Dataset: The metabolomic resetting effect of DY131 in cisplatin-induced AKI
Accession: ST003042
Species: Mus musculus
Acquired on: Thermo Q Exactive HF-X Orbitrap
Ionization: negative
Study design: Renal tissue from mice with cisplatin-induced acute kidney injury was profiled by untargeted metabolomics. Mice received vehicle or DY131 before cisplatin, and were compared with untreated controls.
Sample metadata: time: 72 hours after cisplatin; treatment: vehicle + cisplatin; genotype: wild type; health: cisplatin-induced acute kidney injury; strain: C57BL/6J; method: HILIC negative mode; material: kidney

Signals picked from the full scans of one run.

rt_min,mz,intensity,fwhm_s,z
0.39,226.874,3.0e6,4,-
0.39,228.871,2.9e6,4,-
0.42,187.006,1.1e9,4,1
0.42,172.990,5.7e8,4,1
0.42,107.049,3.6e7,4,1
0.42,93.033,2.5e7,4,1
0.42,293.178,2.9e6,5,-
0.44,465.304,7.8e7,4,1
0.44,239.996,3.8e6,5,-
0.46,339.199,8.1e6,4,-
0.46,233.012,4.4e6,6,-
0.47,212.002,1.5e9,5,1
0.47,311.168,1.3e7,4,1
0.47,325.183,1.1e7,4,-
0.47,79.956,6.8e6,7,-
0.47,132.044,5.0e6,4,-
0.47,425.012,3.3e6,4,-
0.47,291.959,2.7e6,3,-
0.47,446.992,1.5e6,4,-
0.49,297.152,3.4e6,3,-
0.49,80.964,2.7e6,5,-
0.50,217.016,5.9e7,4,-
0.52,203.001,7.4e6,4,-
0.52,114.935,1.2e6,5,-
0.52,247.028,1.0e6,4,-
0.53,116.906,5.8e7,4,-
0.53,118.903,5.8e7,4,-
0.53,120.900,2.1e7,4,-
0.53,188.985,4.3e6,3,-
0.53,192.980,1.9e6,5,-
0.53,196.975,8.5e5,4,-
0.53,109.051,2.9e5,5,-
0.55,300.987,1.2e6,4,-
0.56,135.970,2.0e6,13,-
0.56,141.016,9.0e5,5,-
0.56,149.470,6.3e5,4,-
0.58,309.221,6.5e5,5,-
0.58,285.222,4.4e5,3,-
0.58,101.060,3.7e5,5,-
0.59,239.997,3.0e6,5,-
0.59,206.971,2.8e6,4,-
0.59,258.007,1.3e6,4,-
0.59,208.975,7.9e5,4,-
0.61,110.975,4.7e7,4,-
0.61,865.501,4.5e7,3,1
0.61,388.251,5.4e6,3,-
0.61,386.237,4.3e6,3,-
0.61,227.996,4.1e6,4,-
0.61,153.981,3.3e6,4,-
0.61,243.992,9.1e5,6,-
0.62,817.501,2.1e7,4,1
0.62,819.517,1.7e7,4,1
0.62,793.500,7.7e6,3,1
0.62,795.516,4.7e6,3,-
0.62,362.236,3.2e6,4,-
0.62,222.933,2.0e6,4,-
0.62,791.489,1.9e6,3,-
0.62,224.930,1.8e6,4,-
0.62,182.045,1.4e6,4,-
0.62,200.885,6.9e5,5,-
0.62,247.003,6.5e5,4,-
0.64,281.248,1.6e8,4,1
0.64,279.233,1.5e8,4,1
0.64,255.232,1.3e8,4,1
0.64,303.232,6.4e7,4,1
0.64,327.232,5.4e7,4,1
0.64,283.264,4.3e7,4,-
0.64,747.517,3.1e7,4,-
0.64,253.217,2.6e7,4,-
0.64,771.515,2.1e7,3,1
0.64,769.500,1.9e7,3,1
0.64,249.007,1.3e7,4,1
0.64,773.532,1.1e7,4,-
0.64,305.248,8.2e6,4,-
0.64,329.248,8.1e6,4,-
0.64,745.501,7.5e6,4,-
0.64,301.217,7.2e6,3,-
0.64,277.217,6.9e6,3,-
0.64,227.201,6.2e6,5,-
0.64,331.263,6.1e6,4,1
0.64,251.201,5.9e6,4,-
0.64,307.264,5.5e6,5,-
0.64,199.169,2.6e6,5,-
0.64,365.342,1.0e6,4,-
0.64,267.233,1.0e6,4,-
0.64,241.217,7.3e5,3,-
0.64,373.295,7.3e5,3,-
0.64,358.240,5.5e5,7,-
0.64,339.326,5.1e5,3,-
0.65,254.981,3.0e8,4,1
0.65,175.024,1.4e7,5,-
0.65,850.596,2.1e6,4,1
0.65,87.008,1.2e6,5,-
0.65,96.959,6.9e5,13,-
0.65,171.138,5.9e5,6,-
0.65,892.606,5.3e5,4,-
0.67,864.574,2.3e6,4,-
0.67,840.575,1.5e6,4,1
0.67,722.513,9.1e5,4,-
0.67,844.604,6.5e5,4,-
0.67,98.023,3.5e5,146,-
0.67,789.527,3.5e5,4,-
0.68,226.986,1.2e6,14,-
0.68,762.509,6.8e5,4,-
0.69,121.028,4.5e5,24,-
0.71,141.964,6.3e5,4,-
0.74,263.023,9.7e6,5,1
0.74,865.502,1.4e6,4,1
0.75,269.248,5.0e5,4,-
0.75,397.258,4.5e5,4,-
0.77,255.232,8.1e7,4,1
0.77,253.217,1.5e7,4,1
0.77,277.216,3.3e6,4,1
0.77,817.500,2.3e6,4,1
0.77,819.517,1.6e6,4,1
0.77,793.501,7.6e5,5,1
0.77,795.517,4.0e5,4,1
0.77,483.115,3.7e5,8,-
0.77,373.259,3.6e5,6,-
0.77,351.220,3.6e5,5,-
0.77,325.183,2.9e5,11,-
0.78,251.201,4.3e6,5,1
0.78,135.944,3.0e6,14,-
0.78,769.500,3.0e6,3,1
0.78,771.515,3.0e6,5,1
0.78,242.012,2.1e6,4,-
0.78,95.951,1.3e6,14,-
0.78,137.939,1.2e6,18,-
0.78,241.216,8.7e5,4,-
0.78,268.996,3.3e5,4,-
0.80,227.201,9.0e6,4,1
0.80,225.185,3.1e6,4,-
0.80,223.169,2.6e6,4,-
0.80,140.975,2.1e6,8,-
0.80,249.185,1.0e6,5,-
0.80,220.987,7.4e5,4,-
0.80,233.939,3.1e5,5,-
0.81,199.169,5.5e6,4,1
0.81,776.496,1.6e6,4,-
0.83,177.039,3.8e6,4,1
0.83,197.154,1.5e6,3,-
0.83,127.998,9.0e5,5,-
0.83,148.039,5.4e5,14,-
0.83,188.019,3.2e5,5,-
0.83,476.278,2.9e5,11,-
0.84,129.055,1.1e6,8,-
0.86,171.138,1.8e6,4,-
0.91,114.018,7.0e6,5,-
0.91,157.122,1.4e6,5,-
0.91,265.056,4.3e5,5,-
0.92,205.034,2.5e6,6,1
0.92,112.003,6.3e5,33,-
0.94,106.040,2.2e6,12,1
0.94,293.063,2.1e6,6,1
0.94,163.039,4.4e5,8,-
0.94,419.255,4.0e5,5,1
0.95,116.927,4.3e5,31,-
0.95,211.046,4.3e5,5,-
0.95,158.201,4.2e5,6,1
0.97,143.107,1.7e6,5,-
0.97,391.225,5.8e5,4,1
0.97,243.992,3.1e5,4,-
0.98,816.577,9.8e5,19,1
0.98,140.985,9.2e5,4,-
0.98,358.241,2.9e5,4,-
1.00,80.916,2.1e7,4,-
1.00,78.918,1.7e7,4,-
1.00,129.055,2.5e6,5,1
1.00,483.115,5.9e5,8,1
1.00,279.047,4.2e5,5,-
1.00,797.533,3.2e5,4,-
1.01,121.039,2.3e6,4,-
1.01,241.072,2.2e6,4,-
1.01,738.508,6.0e5,14,1
1.01,769.500,5.5e5,4,1
1.01,181.061,3.9e5,4,-
1.03,222.080,2.0e6,6,1
1.03,773.531,1.3e6,4,1
1.03,164.034,9.6e5,7,1
1.03,771.517,6.5e5,4,-
1.03,244.137,5.5e5,7,-
1.03,295.227,4.3e5,4,-
1.03,220.064,4.1e5,10,-
1.03,101.060,3.4e5,10,-
1.03,269.212,3.1e5,4,-
1.04,747.519,4.5e6,5,1
1.04,745.500,7.7e5,5,-
1.04,145.013,7.4e5,19,-
1.04,818.591,4.2e5,22,1
1.04,271.228,3.7e5,4,-
1.05,242.049,3.0e6,9,1
1.05,210.007,4.2e5,5,-
1.05,241.180,3.4e5,9,-
1.05,325.274,3.0e5,7,1
1.07,209.066,6.4e5,5,-
1.07,259.012,3.6e5,5,-
1.08,850.594,1.0e6,20,-
1.08,157.050,2.9e5,6,-
1.12,141.016,5.2e5,14,-
1.12,115.039,4.8e5,5,-
